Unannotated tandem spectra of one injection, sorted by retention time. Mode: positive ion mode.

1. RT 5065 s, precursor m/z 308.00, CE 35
307.86 999
279.89 769
243.96 443
265.82 355
201.93 107
244.93 66
290.01 46
208.98 32
208.10 30
174.87 25
280.92 25

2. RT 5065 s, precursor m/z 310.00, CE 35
309.87 999
281.85 761
267.79 360
245.91 301
243.98 141
203.94 91
247.00 40
201.85 34
208.99 27
292.12 27
208.05 20
210.10 17

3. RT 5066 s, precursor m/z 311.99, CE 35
311.90 999
283.85 753
269.76 372
245.87 316
248.08 170
294.11 118
203.78 68
247.04 67
210.13 37
205.90 34
295.07 32
226.86 30
209.19 27
211.25 27
176.48 26
155.94 24
181.74 19
268.54 19
281.49 18
270.92 16

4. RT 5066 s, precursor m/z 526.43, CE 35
327.19 999
508.98 585
326.48 169
270.26 75
298.21 69
413.95 20

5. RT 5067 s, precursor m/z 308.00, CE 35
307.90 999
279.94 768
243.92 442
265.79 345
201.82 131
245.06 61
290.06 41
208.01 31
208.85 30
174.74 29
179.94 19
280.97 19

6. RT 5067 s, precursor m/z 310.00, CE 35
309.86 999
281.98 742
267.81 355
245.86 295
243.97 143
203.93 97
247.00 40
201.95 36
208.96 28
292.14 26
207.93 20

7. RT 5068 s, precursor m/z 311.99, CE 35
311.86 999
283.83 778
269.80 356
245.95 321
247.98 172
294.02 107
203.80 67
295.00 55
246.88 50
205.92 42
252.12 41
270.91 36
155.92 32
276.06 28
209.98 28
181.88 25
210.99 23
284.95 22
248.94 20
226.85 18
252.97 16
178.85 16

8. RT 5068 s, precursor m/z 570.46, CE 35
371.07 999
553.05 295
541.48 108
552.35 42
176.98 25
283.18 25

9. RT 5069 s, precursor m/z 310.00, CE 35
309.89 999
281.94 769
267.83 324
245.91 269
243.97 147
203.92 83
201.93 38
246.98 35
292.03 32
245.17 32
208.01 24
208.99 21

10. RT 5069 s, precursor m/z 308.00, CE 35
307.91 999
279.87 788
243.91 450
265.88 346
201.86 130
290.01 64
245.03 47
207.94 38
208.98 37
280.88 23
174.83 19
180.01 16

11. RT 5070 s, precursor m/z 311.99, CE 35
311.93 999
283.95 847
245.95 362
269.90 313
247.98 176
294.03 133
203.90 83
205.95 57
246.97 49
294.98 40
210.03 32
193.78 24
267.03 24
181.99 23
211.03 23
249.10 21
226.90 20
155.90 19

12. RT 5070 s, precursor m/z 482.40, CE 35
465.03 999
283.16 800
464.42 152

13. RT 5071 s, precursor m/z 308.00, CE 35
307.89 999
279.89 735
243.92 442
265.81 357
201.92 119
245.05 62
208.93 46
208.04 39
290.14 36
174.87 18
179.88 17

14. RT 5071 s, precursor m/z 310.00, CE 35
309.90 999
281.89 740
267.91 341
245.86 296
243.99 146
203.90 78
246.91 38
201.89 30
209.06 22
292.15 21
208.03 21

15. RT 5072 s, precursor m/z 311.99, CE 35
311.92 999
283.87 795
245.87 340
269.91 291
248.05 150
294.02 98
203.90 66
295.06 49
205.86 44
270.86 41
246.96 38
269.23 34
211.11 28
284.86 28
210.08 27
254.07 22
155.82 19
219.13 18

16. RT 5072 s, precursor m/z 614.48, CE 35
415.09 999
597.09 189
449.22 66
448.26 52
596.43 42
371.24 27
326.92 26
309.05 21

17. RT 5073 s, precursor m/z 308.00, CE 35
307.87 999
279.86 787
243.94 389
265.80 345
201.86 106
245.00 62
290.05 53
207.90 33
208.94 29
280.88 16

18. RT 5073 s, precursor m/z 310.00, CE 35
309.84 999
281.89 764
267.85 370
245.95 295
243.93 139
203.86 71
246.96 34
201.95 31
292.15 25
208.96 23
207.95 22
244.97 17

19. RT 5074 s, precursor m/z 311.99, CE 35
311.91 999
283.93 809
269.82 351
245.92 273
248.07 139
293.94 121
247.04 80
294.96 68
204.00 42
284.81 27
205.90 27
276.20 23
270.64 22
252.15 22
176.89 21
203.39 20
209.08 17
253.96 17
210.15 17

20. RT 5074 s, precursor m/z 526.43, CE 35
327.07 999
508.91 551
270.14 99
298.34 24

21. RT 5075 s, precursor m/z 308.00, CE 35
307.87 999
279.88 794
243.91 416
265.82 369
201.91 125
245.01 64
290.16 63
207.94 35
209.00 29
175.03 20
281.01 16
180.01 16

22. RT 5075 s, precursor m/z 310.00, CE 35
309.87 999
281.88 794
267.80 322
245.96 281
243.92 132
203.89 75
247.02 39
201.97 38
208.00 23
292.06 22
244.93 17

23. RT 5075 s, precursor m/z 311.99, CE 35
283.96 999
311.87 891
269.81 406
245.92 264
248.04 160
294.22 130
247.05 79
203.96 54
210.93 43
284.99 41
156.00 34
210.06 32
266.18 31
205.89 31
277.16 25
295.15 24

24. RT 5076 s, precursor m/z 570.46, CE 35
371.11 999
553.17 266
541.71 94
552.46 49
177.05 30

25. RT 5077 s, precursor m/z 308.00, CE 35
307.95 999
279.90 719
243.92 398
265.87 359
201.88 110
244.91 76
290.11 51
208.97 36
208.02 28
281.02 19
174.85 16

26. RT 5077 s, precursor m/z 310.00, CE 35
309.89 999
281.86 824
267.84 353
245.96 306
243.97 150
203.89 78
201.88 39
246.95 38
245.01 36
208.99 27
207.88 22
176.93 19
291.81 17

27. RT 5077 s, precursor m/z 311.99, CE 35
311.87 999
283.88 796
269.79 329
245.97 228
247.84 130
294.10 99
203.89 57
246.92 48
205.99 48
248.89 33
291.55 31
295.26 26
210.92 24
270.97 24
281.73 23
209.96 23
254.05 22
277.37 17
208.20 17

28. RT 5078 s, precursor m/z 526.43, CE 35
327.05 999
509.08 485
508.47 82
270.21 42
298.17 24

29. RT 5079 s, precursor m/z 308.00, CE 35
307.89 999
279.87 855
243.93 438
265.83 349
201.87 136
290.07 55
245.08 53
209.01 37
207.98 35
281.02 23
174.71 21

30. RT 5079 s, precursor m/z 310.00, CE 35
309.95 999
281.89 837
267.83 337
245.87 299
243.92 142
203.88 80
247.00 41
201.96 38
208.98 27
207.94 24
292.09 21

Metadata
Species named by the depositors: Solanum lycopersicum
Mass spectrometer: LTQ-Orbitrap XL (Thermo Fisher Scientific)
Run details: dev stage: stage 4 fruit; isolate: KTP001; organism: Solanum lycopersicum
Dataset: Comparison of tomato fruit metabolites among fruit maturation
